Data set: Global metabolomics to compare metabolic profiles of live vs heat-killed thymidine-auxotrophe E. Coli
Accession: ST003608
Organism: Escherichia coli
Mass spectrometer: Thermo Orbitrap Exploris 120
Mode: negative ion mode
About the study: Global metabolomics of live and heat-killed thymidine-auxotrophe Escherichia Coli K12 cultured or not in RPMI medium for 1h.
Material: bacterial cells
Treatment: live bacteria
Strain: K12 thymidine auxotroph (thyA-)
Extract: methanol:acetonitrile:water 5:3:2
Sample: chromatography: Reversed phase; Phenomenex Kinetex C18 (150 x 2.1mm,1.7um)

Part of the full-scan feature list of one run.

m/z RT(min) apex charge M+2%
79.943 2.62 2.0e6 - -
136.892 2.63 3.8e6 - -
134.895 2.64 1.5e7 - -
136.892 2.64 4.9e6 - -
135.895 2.64 1.6e6 1 -
365.250 2.64 8.7e5 - -
719.486 2.64 2.1e8 1 10
158.939 2.64 2.1e6 - -
227.202 2.64 1.5e6 1 -
80.166 2.64 8.2e5 - -
80.055 2.64 4.1e6 - -
485.271 2.65 2.3e6 1 49
745.503 2.65 3.9e7 1 11
82.834 2.65 1.9e6 - -
393.296 2.65 1.1e6 - -
145.963 2.66 2.6e6 - -
116.929 2.67 1.0e7 - -
78.919 2.67 1.5e6 - -
75.284 2.68 1.2e6 - -
777.445 2.68 8.8e5 - -
365.280 2.69 8.5e5 - -
116.929 2.70 1.1e7 - -
513.366 2.71 1.0e6 - -
369.268 2.71 8.1e5 - -
78.919 2.71 1.6e6 - -
253.217 2.71 1.4e6 - -
158.939 2.73 1.8e6 - -
134.895 2.74 9.0e6 - -
136.892 2.74 3.1e6 - -
503.209 2.74 1.5e6 - -
686.477 2.75 1.6e6 - -
590.339 2.75 1.3e6 - -
94.925 2.75 1.3e6 - -
158.939 2.76 1.9e6 - -
80.917 2.76 1.4e6 - -
92.928 2.77 1.8e6 - -
136.892 2.77 3.2e6 - -
75.284 2.78 1.6e6 - -
595.450 2.78 8.0e5 - -
707.487 2.79 1.4e6 1 11
116.929 2.79 1.2e7 - -
158.939 2.79 1.9e6 - -
80.917 2.80 1.4e6 - -
94.925 2.80 1.3e6 - -
83.025 2.80 7.7e5 - -
136.892 2.81 3.8e6 - -
116.929 2.82 1.2e7 - -
92.928 2.84 2.0e6 - -
94.925 2.84 1.4e6 - -
117.929 2.84 1.5e6 - -
75.284 2.85 1.6e6 - -
745.503 2.85 1.5e6 1 -
81.501 2.87 1.4e6 - -
369.268 2.87 8.0e5 1 -
136.892 2.87 3.9e6 - -
145.963 2.87 2.1e6 - -
733.502 2.88 6.2e7 1 10
81.501 2.88 3.2e6 - -
791.461 2.88 1.3e6 1 29
81.612 2.88 1.3e6 - -
681.552 2.88 1.3e6 - -
158.939 2.89 2.0e6 - -
135.895 2.89 1.3e6 - -
759.518 2.90 2.9e6 1 12
145.963 2.91 2.2e6 - -
75.284 2.92 1.5e6 - -
158.939 2.93 2.1e6 - -
681.550 2.93 1.1e6 - -
75.284 2.93 1.5e6 - -
92.928 2.94 1.9e6 - -
78.919 2.94 1.4e6 - -
136.892 2.96 3.4e6 - -
94.925 2.96 1.4e6 - -
136.892 2.97 3.1e6 - -
92.928 2.97 2.3e6 - -
158.939 2.97 2.1e6 - -
75.284 2.97 1.7e6 - -
681.552 2.97 1.2e6 - -
83.058 3.00 1.2e6 - -
721.503 3.01 2.1e7 1 9
134.895 3.01 1.6e7 - -
136.892 3.01 4.7e6 - -
158.939 3.01 2.4e6 - -
80.167 3.01 1.0e6 - -
747.518 3.01 1.1e8 1 11
509.362 3.01 6.4e7 1 37
341.174 3.01 1.4e7 - -
83.058 3.01 5.9e6 - -
343.171 3.01 5.4e6 - -
83.170 3.01 2.4e6 - -
255.233 3.02 7.9e6 1 -
585.529 3.02 1.4e6 1 -
513.356 3.02 1.3e6 - -
80.917 3.02 1.6e6 - -
78.919 3.02 1.6e6 - -
158.939 3.03 2.3e6 - -
774.537 3.04 1.0e7 1 5
85.949 3.05 9.4e5 - -
773.534 3.05 2.2e7 - -
365.250 3.05 8.0e5 - -
344.175 3.05 7.7e5 1 -
135.895 3.05 1.8e6 1 36
655.455 3.05 1.0e6 - -
136.892 3.06 4.7e6 - -
681.552 3.07 1.4e6 - -
805.477 3.07 1.3e6 - -
571.325 3.07 2.1e6 - -
75.284 3.07 1.9e6 - -
92.928 3.08 2.0e6 - -
116.929 3.09 1.2e7 - -
117.929 3.09 1.3e6 - -
158.939 3.10 2.6e6 - -
78.919 3.11 1.4e6 - -
134.895 3.12 1.1e7 - -
681.551 3.12 1.2e6 - -
92.928 3.12 2.4e6 - -
94.925 3.12 1.8e6 - -
153.869 3.12 1.1e6 - -
401.141 3.13 1.2e6 - -
75.284 3.14 2.0e6 - -
78.919 3.15 1.3e6 - -
116.929 3.16 1.3e7 - -
117.929 3.16 1.6e6 - -
704.569 3.17 8.7e5 - -
75.284 3.18 2.1e6 - -
570.331 3.18 1.6e6 - -
135.895 3.18 1.3e6 - -
116.929 3.18 1.3e7 - -
75.284 3.20 2.2e6 - -
92.928 3.20 2.8e6 - -
117.929 3.20 1.5e6 - -
78.919 3.20 1.4e6 - -
116.929 3.22 1.3e7 - -
75.284 3.22 2.2e6 - -
136.892 3.22 3.1e6 - -
153.869 3.23 9.6e5 - -
421.148 3.23 1.1e6 - -
92.928 3.24 2.9e6 - -
158.939 3.24 3.0e6 - -
773.534 3.24 1.6e6 - -
80.917 3.24 1.4e6 - -
572.328 3.24 8.1e5 - -
681.552 3.25 1.7e6 - -
78.919 3.25 1.5e6 - -
444.246 3.25 2.0e6 - -
145.963 3.26 2.0e6 - -
647.306 3.26 8.0e5 - -
116.929 3.26 1.3e7 - -
136.892 3.27 2.4e6 - -
681.550 3.29 1.6e6 - -
367.269 3.29 1.3e6 - -
75.395 3.29 8.7e5 - -
136.892 3.29 3.1e6 - -
116.929 3.30 1.3e7 - -
443.242 3.30 8.9e6 - -
666.239 3.30 4.8e6 1 31
342.178 3.30 1.7e6 - -
117.929 3.30 1.6e6 - -
654.462 3.30 1.1e6 - -
94.925 3.31 2.1e6 - -
78.919 3.32 1.6e6 - -
136.892 3.32 2.7e6 - -
145.963 3.32 2.5e6 - -
80.917 3.32 1.5e6 - -
136.892 3.33 2.8e6 - -
134.895 3.35 9.8e6 - -
136.892 3.35 3.0e6 - -
92.928 3.36 3.1e6 - -
681.551 3.36 1.4e6 - -
80.917 3.36 1.6e6 - -
78.919 3.36 1.4e6 - -
681.551 3.39 1.1e6 - -
117.929 3.39 1.5e6 - -
136.892 3.40 3.0e6 - -
80.917 3.41 1.5e6 - -
761.534 3.41 1.6e7 1 13
819.492 3.41 9.3e5 1 24
569.329 3.42 4.5e6 - -
136.892 3.42 3.0e6 - -
75.284 3.42 2.4e6 - -
649.519 3.42 8.9e5 - -
787.549 3.42 1.3e6 1 18
367.268 3.43 1.0e6 - -
134.895 3.44 1.0e7 - -
158.939 3.44 3.0e6 - -
117.929 3.45 1.5e6 - -
78.919 3.45 1.5e6 - -
681.552 3.46 1.4e6 - -
78.919 3.46 1.3e6 - -
158.939 3.47 2.9e6 - -
681.550 3.49 1.2e6 - -
134.895 3.49 8.2e6 - -
158.939 3.49 2.4e6 - -
145.963 3.51 2.4e6 - -
80.917 3.51 1.5e6 - -
78.919 3.51 1.4e6 - -
92.928 3.52 3.7e6 - -
75.284 3.52 2.4e6 - -
279.047 3.52 1.4e6 - -
757.524 3.52 7.7e5 - -
755.527 3.52 1.7e6 - -
117.929 3.53 1.7e6 - -
116.929 3.54 1.4e7 - -
202.079 3.54 3.2e6 - -
80.917 3.55 1.5e6 - -
116.929 3.57 1.3e7 - -
681.552 3.57 1.6e6 - -
283.264 3.58 4.9e6 1 2
117.929 3.59 1.7e6 - -
78.919 3.59 1.4e6 - -
80.917 3.59 1.5e6 - -
116.929 3.60 1.4e7 - -
92.928 3.60 3.6e6 - -
135.895 3.60 1.2e6 - -
775.550 3.61 2.2e6 1 13
681.551 3.62 1.5e6 - -
749.534 3.62 1.1e6 - -
367.269 3.62 9.8e5 - -
134.895 3.62 9.9e6 - -
116.929 3.63 1.4e7 - -
117.929 3.63 1.7e6 - -
678.552 3.64 2.3e7 - -
680.549 3.64 8.6e6 - -
158.939 3.64 3.1e6 - -
202.079 3.64 2.9e6 - -
75.284 3.64 2.4e6 - -
749.589 3.64 1.1e6 - -
75.395 3.64 8.8e5 - -
369.258 3.64 2.8e6 - -
94.925 3.64 2.5e6 - -
677.549 3.65 4.7e7 - -
679.546 3.65 1.9e7 - -
75.284 3.65 2.4e6 - -
653.459 3.65 2.3e6 - -
681.552 3.65 1.5e6 - -
75.506 3.65 9.4e5 - -
756.530 3.65 9.1e5 - -
523.378 3.65 8.5e5 - -
446.242 3.66 8.5e5 - -
117.929 3.67 2.0e6 1 -
158.939 3.68 2.7e6 1 -
145.963 3.68 2.3e6 - -
136.892 3.68 3.5e6 - -
116.929 3.69 1.9e7 - -
80.917 3.69 1.5e6 - -
117.929 3.70 2.3e6 - -
681.552 3.70 9.3e5 - -
232.925 3.70 8.1e5 - -
116.929 3.71 1.9e7 - -
275.054 3.71 9.9e6 1 53
92.928 3.71 7.8e6 - -
94.925 3.71 5.0e6 - -
130.957 3.71 9.7e5 - -
155.002 3.71 9.6e5 - -
96.922 3.71 9.3e5 - -
276.054 3.71 9.2e5 1 43
377.086 3.71 5.3e6 1 37
701.594 3.71 2.3e6 1 10
152.884 3.71 9.1e5 - -
150.887 3.71 7.8e5 - -
389.309 3.72 3.8e7 1 16
134.895 3.72 2.3e7 - -
375.294 3.72 1.1e7 1 10
533.406 3.72 4.2e6 1 5
519.391 3.72 2.1e6 1 6
365.219 3.72 1.7e6 1 7
305.197 3.72 1.5e6 1 9
268.801 3.72 1.5e6 - -
221.121 3.72 1.2e6 - -
687.579 3.72 1.1e6 - -
351.203 3.72 9.4e5 1 -
270.798 3.72 9.1e5 - -
208.935 3.72 7.9e5 - -
266.804 3.72 7.7e5 - -
429.214 3.72 7.8e5 1 -
194.906 3.73 3.3e6 - -
255.233 3.73 3.0e6 1 -
283.264 3.73 1.3e6 1 -
137.892 3.73 1.0e6 - -
136.892 3.74 9.5e6 - -
178.945 3.74 8.5e6 - -
141.017 3.74 7.5e6 1 -
122.969 3.74 4.9e6 - -
236.916 3.74 3.9e6 - -
290.903 3.74 2.5e6 - -
238.912 3.74 2.5e6 - -
127.001 3.74 2.0e6 1 6
292.900 3.74 1.5e6 - -
196.902 3.74 7.7e5 - -
276.875 3.74 3.7e6 - -
214.922 3.74 1.7e6 - -
122.969 3.75 1.5e7 - -
200.893 3.75 2.4e6 - -
180.941 3.75 2.2e6 - -
132.900 3.75 1.7e6 - -
137.892 3.75 1.3e6 1 -
179.944 3.75 8.9e5 1 30
134.895 3.75 3.2e7 - -
135.895 3.75 3.7e6 - -
118.924 3.75 3.0e6 - -
466.807 3.75 2.5e6 1 23
406.841 3.75 1.4e6 1 15
486.814 3.75 8.0e5 1 100
239.078 3.76 3.6e6 1 -
382.843 3.76 2.5e6 1 52
80.917 3.76 1.4e6 - -
299.099 3.76 1.3e6 1 -
262.909 3.76 1.3e6 - -
404.845 3.76 1.0e6 1 -
100.968 3.76 8.6e5 - -
123.969 3.76 7.8e5 - -
123.902 3.76 7.6e5 - -
96.960 3.76 1.8e6 - -
360.839 3.77 1.4e6 1 29
137.892 3.77 9.8e5 - -
320.881 3.77 2.0e6 1 30
114.936 3.77 1.0e6 - -
474.793 3.77 1.0e6 1 70
98.972 3.78 2.2e6 - -
134.895 3.78 2.3e7 - -
318.885 3.79 1.8e6 - -
278.870 3.79 9.0e5 - -
134.895 3.79 2.0e7 - -
176.949 3.79 1.0e6 - -
292.900 3.79 9.2e5 - -
238.912 3.80 2.0e6 - -
290.903 3.80 1.3e6 - -
236.916 3.80 2.2e6 - -
78.919 3.80 1.2e6 - -
134.895 3.81 2.0e7 - -
134.895 3.81 1.9e7 - -
136.892 3.81 6.6e6 - -
116.929 3.82 3.5e6 - -
340.796 3.82 1.2e6 1 -
136.892 3.84 5.6e6 - -
135.895 3.84 2.0e6 - -
338.795 3.85 9.3e5 - -
337.797 3.85 8.5e5 - -
194.906 3.85 2.5e6 - -
116.929 3.90 4.1e6 - -
202.079 3.91 1.8e6 - -
145.963 3.92 1.9e6 - -
78.919 3.92 1.1e6 - -
141.017 3.93 1.3e6 - -
80.917 3.94 1.2e6 - -
116.929 3.95 3.9e6 - -
194.906 3.96 3.6e6 - -
134.895 3.97 6.0e6 - -
134.895 3.99 5.2e6 - -
136.892 3.99 1.7e6 - -
134.895 4.00 4.5e6 - -
136.892 4.01 1.6e6 - -
78.919 4.04 1.1e6 - -
116.929 4.05 3.7e6 - -
145.963 4.06 1.7e6 - -
134.895 4.07 3.9e6 - -
162.893 4.08 9.6e5 - -
116.929 4.08 3.6e6 - -
78.919 4.08 1.1e6 - -
116.929 4.09 3.6e6 - -
145.963 4.11 1.8e6 - -
145.963 4.12 1.8e6 - -
78.919 4.12 1.1e6 - -
202.079 4.13 1.7e6 - -
162.893 4.13 1.1e6 - -
116.929 4.14 3.1e6 - -
134.895 4.16 2.5e6 - -
160.893 4.17 7.7e5 - -
78.919 4.17 1.1e6 - -
116.929 4.18 2.9e6 - -
145.963 4.19 1.8e6 - -
134.895 4.19 2.2e6 - -
162.893 4.19 1.1e6 - -
134.895 4.21 2.0e6 - -
80.917 4.22 1.2e6 - -
116.929 4.23 2.6e6 - -
160.893 4.25 7.8e5 - -
78.919 4.26 1.1e6 - -
194.906 4.27 2.2e6 - -
80.917 4.27 1.1e6 - -
160.893 4.27 8.1e5 - -
80.917 4.28 1.1e6 - -
162.893 4.29 1.2e6 - -
160.893 4.30 8.1e5 - -
159.894 4.30 7.7e5 - -
78.919 4.31 1.1e6 - -
80.917 4.32 1.2e6 - -
116.929 4.35 2.5e6 - -
160.893 4.35 8.1e5 1 -
78.919 4.38 1.0e6 - -
80.917 4.39 1.2e6 - -
78.919 4.41 1.1e6 - -
162.893 4.42 1.2e6 - -
160.893 4.43 7.9e5 - -
145.963 4.43 1.8e6 - -
145.963 4.45 1.7e6 - -
162.893 4.45 1.1e6 - -
78.919 4.45 1.1e6 - -
80.917 4.45 1.1e6 - -
202.079 4.48 1.7e6 - -
